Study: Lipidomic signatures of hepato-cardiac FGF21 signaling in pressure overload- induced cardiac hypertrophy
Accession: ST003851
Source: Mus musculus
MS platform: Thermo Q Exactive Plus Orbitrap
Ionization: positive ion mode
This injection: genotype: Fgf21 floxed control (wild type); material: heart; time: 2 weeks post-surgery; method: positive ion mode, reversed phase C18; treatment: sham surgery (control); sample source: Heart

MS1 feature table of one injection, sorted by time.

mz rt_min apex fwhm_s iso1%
153.0326 0.61 8.5e5 8 -
567.3635 0.61 6.7e5 14 -
358.2580 0.61 6.7e5 10 -
286.2370 0.61 5.7e5 10 -
188.0765 0.61 5.1e5 8 -
265.0151 0.61 4.7e5 8 -
182.1901 0.61 4.7e5 8 -
169.0457 0.61 4.0e5 8 -
180.1380 0.61 3.8e5 8 -
303.0769 0.61 3.6e5 8 -
241.9992 0.61 3.6e5 10 -
174.1598 0.61 3.6e5 8 -
226.1797 0.61 3.4e5 10 -
222.1485 0.61 2.9e5 8 -
286.0435 0.61 2.6e5 8 -
332.2426 0.61 2.5e5 12 -
302.2319 0.61 2.4e5 10 -
223.9887 0.61 2.1e5 8 -
155.0299 0.61 1.9e5 8 -
191.0944 0.61 1.7e5 6 -
360.2890 0.61 1.7e5 10 -
211.0924 0.61 1.6e5 8 -
244.1903 0.61 1.6e5 8 -
230.1233 0.61 1.6e5 8 -
157.0582 0.61 1.5e5 10 -
202.1286 0.61 1.3e5 8 -
370.2582 0.61 1.3e5 12 -
211.1326 0.61 1.3e5 14 -
155.1064 0.61 1.2e5 10 -
198.1487 0.61 1.2e5 16 -
356.2425 0.61 1.2e5 12 -
183.0977 0.61 1.2e5 8 -
200.1129 0.61 1.2e5 8 -
153.0908 0.61 1.2e5 16 -
300.1800 0.61 1.1e5 8 -
157.1334 0.61 9.7e4 16 -
209.1169 0.61 8.5e4 8 -
540.3622 0.65 4.8e5 10 61
810.0411 0.65 2.5e5 8 -
195.1378 0.65 2.0e5 14 -
